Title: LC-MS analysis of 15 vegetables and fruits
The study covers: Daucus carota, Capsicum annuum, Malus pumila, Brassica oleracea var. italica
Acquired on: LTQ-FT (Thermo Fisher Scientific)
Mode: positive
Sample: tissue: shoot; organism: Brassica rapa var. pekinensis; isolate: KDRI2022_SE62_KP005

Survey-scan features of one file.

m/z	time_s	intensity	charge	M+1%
809.495	5708	8.8e3	2	94
670.711	5708	7.6e3	-	-
1065.700	5708	6.8e3	-	-
645.594	5708	6.7e3	-	-
966.118	5708	5.0e3	-	-
600.332	5714	5.9e4	1	31
261.221	5714	4.3e4	1	21
843.093	5714	1.8e4	-	-
613.689	5714	1.2e4	-	-
380.227	5714	8.9e3	-	-
522.224	5714	7.1e3	-	-
523.292	5714	5.4e3	-	-
959.836	5718	1.9e4	1	88
964.825	5718	1.6e4	-	-
502.276	5718	9.5e3	-	-
394.294	5718	8.6e3	-	-
846.072	5718	8.1e3	-	-
1087.324	5718	6.1e3	-	-
522.510	5718	4.5e3	-	-
748.640	5722	1.5e4	-	-
1120.607	5722	7.5e3	-	-
280.263	5722	6.3e3	-	-
283.263	5727	2.0e4	-	-
839.165	5727	7.0e3	-	-
502.285	5727	6.5e3	-	-
427.306	5733	1.4e4	-	-
497.343	5733	8.4e3	-	-
624.407	5738	5.9e3	-	-
671.549	5743	8.9e3	-	-
562.953	5743	6.9e3	-	-
607.382	5743	4.9e3	-	-
674.481	5747	1.4e4	-	-
694.490	5747	8.1e3	-	-
461.198	5747	5.7e3	-	-
654.603	5747	5.2e3	-	-
595.288	5751	1.2e4	-	-
959.671	5751	8.9e3	-	-
484.277	5751	5.2e3	-	-
694.500	5754	1.1e4	-	-
670.707	5754	8.0e3	-	-
751.767	5754	5.9e3	-	-
669.400	5757	2.2e4	1	46
629.404	5757	1.6e4	-	-
593.161	5757	7.4e3	-	-
408.276	5757	6.2e3	-	-
663.453	5761	1.1e4	-	-
688.368	5761	5.3e3	-	-
653.602	5761	4.7e3	-	-
373.240	5766	5.3e3	-	-
512.272	5777	1.0e4	-	-
612.303	5777	7.2e3	-	-
750.204	5782	1.7e4	-	-
615.796	5782	8.3e3	-	-
758.445	5782	8.2e3	-	-
1076.307	5782	7.6e3	-	-
661.522	5786	3.2e4	1	46
261.221	5786	2.3e4	-	-
707.511	5786	9.2e3	-	-
415.227	5786	8.9e3	-	-
394.296	5786	4.6e3	-	-
579.282	5789	2.2e4	-	-
335.258	5789	1.1e4	-	-
725.517	5789	1.0e4	-	-
1086.320	5789	9.1e3	1	85
394.299	5789	5.7e3	-	-
1089.337	5789	5.0e3	-	-
401.290	5792	4.4e4	1	24
617.236	5792	1.1e4	-	-
380.229	5792	6.7e3	-	-
323.241	5792	4.9e3	-	-
705.132	5792	4.5e3	-	-
613.911	5796	1.1e4	-	-
700.216	5796	1.1e4	-	-
654.525	5796	5.9e3	-	-
383.257	5796	5.4e3	-	-
592.363	5796	5.0e3	-	-
688.201	5801	1.2e4	-	-
671.543	5801	9.2e3	-	-
694.494	5801	8.2e3	-	-
596.311	5807	2.2e4	1	33
500.359	5812	2.0e4	-	-
423.275	5812	1.8e4	-	-
521.287	5812	1.3e4	-	-
428.335	5812	7.9e3	-	-
267.269	5812	4.6e3	-	-
278.248	5817	2.0e4	-	-
694.505	5817	7.8e3	-	-
701.216	5817	5.0e3	-	-
1086.335	5822	8.4e3	-	-
658.408	5826	2.4e4	1	35
299.258	5826	1.1e4	-	-
864.624	5826	8.6e3	-	-
688.516	5826	6.0e3	-	-
628.193	5831	5.4e3	-	-
642.572	5831	4.7e3	-	-
408.277	5836	5.5e3	-	-
458.279	5836	4.9e3	-	-
1087.335	5840	9.7e3	-	-
463.281	5840	6.2e3	-	-
751.759	5840	5.1e3	-	-
820.607	5846	1.0e4	-	-
644.493	5846	9.9e3	-	-
654.517	5846	7.4e3	-	-
616.361	5846	4.6e3	-	-
667.176	5850	3.5e4	1	64
702.214	5855	5.0e4	1	70
716.230	5855	1.2e4	1	71
705.197	5855	1.0e4	-	-
1088.332	5855	9.2e3	-	-
706.195	5855	7.6e3	-	-
464.286	5855	4.5e3	-	-
1075.308	5860	1.6e4	-	-
839.167	5860	7.3e3	-	-
1039.268	5860	5.7e3	-	-
612.644	5865	1.5e4	-	-
534.326	5865	8.3e3	-	-
595.285	5865	6.4e3	-	-
717.532	5865	5.2e3	-	-
434.275	5869	4.8e4	1	28
259.154	5869	4.1e4	1	16
273.097	5869	2.5e4	-	-
448.290	5869	2.5e4	-	-
420.259	5869	2.0e4	-	-
473.286	5869	1.8e4	-	-
674.481	5869	1.0e4	-	-
269.138	5869	9.8e3	-	-
520.314	5869	7.9e3	-	-
600.315	5869	4.5e3	-	-
427.306	5873	2.5e4	-	-
776.575	5873	1.6e4	-	-
334.311	5873	1.3e4	-	-
748.641	5873	1.3e4	-	-
600.467	5873	1.0e4	-	-
847.063	5873	7.2e3	-	-
492.281	5877	7.6e3	-	-
528.301	5877	5.3e3	-	-
951.835	5883	1.2e4	-	-
1086.319	5883	8.9e3	-	-
329.263	5883	6.4e3	-	-
1076.310	5888	1.0e4	1	55
463.281	5888	7.0e3	-	-
670.700	5888	6.2e3	-	-
484.274	5888	5.5e3	-	-
480.279	5888	4.6e3	-	-
732.549	5893	2.2e4	1	28
1089.323	5893	6.6e3	-	-
570.459	5893	5.8e3	-	-
357.247	5893	4.7e3	-	-
228.232	5898	1.0e4	-	-
269.258	5898	9.0e3	-	-
612.316	5898	6.8e3	-	-
615.387	5898	6.7e3	-	-
564.883	5898	5.6e3	-	-
680.484	5898	4.9e3	-	-
324.289	5902	1.9e4	-	-
631.364	5902	1.9e4	1	41
610.432	5907	2.0e4	1	53
699.219	5907	1.7e4	-	-
410.276	5907	6.7e3	-	-
325.255	5907	4.7e3	-	-
489.227	5911	5.4e4	1	28
520.270	5911	3.8e4	1	36
506.254	5911	2.2e4	-	-
839.151	5911	6.5e3	-	-
846.073	5911	6.2e3	-	-
299.258	5911	4.8e3	-	-
688.519	5916	2.9e4	1	33
573.295	5916	1.5e4	-	-
700.217	5916	1.5e4	1	50
534.287	5916	1.3e4	-	-
709.456	5916	9.4e3	-	-
702.534	5916	7.8e3	-	-
615.185	5916	6.0e3	-	-
355.230	5916	4.8e3	-	-
698.218	5921	2.8e4	-	-
670.710	5921	7.2e3	-	-
705.131	5921	6.9e3	-	-
1038.270	5921	6.0e3	-	-
687.202	5926	2.4e4	1	43
964.824	5926	1.2e4	-	-
628.194	5926	7.5e3	-	-
706.135	5931	5.1e3	-	-
1090.327	5931	4.5e3	-	-
644.494	5937	3.4e4	1	37
1037.281	5937	5.3e3	-	-
665.423	5941	1.3e4	1	47
967.416	5941	1.1e4	-	-
962.240	5941	9.8e3	-	-
430.316	5941	4.6e3	-	-
496.272	5941	4.5e3	-	-
579.129	5946	5.9e3	-	-
751.764	5946	5.3e3	-	-
1075.319	5951	1.2e4	-	-
1088.328	5951	1.0e4	-	-
954.842	5951	6.6e3	-	-
599.410	5955	2.9e4	-	-
614.485	5955	1.5e4	1	34
739.230	5955	8.9e3	1	71
632.400	5955	8.8e3	-	-
672.380	5955	5.9e3	-	-
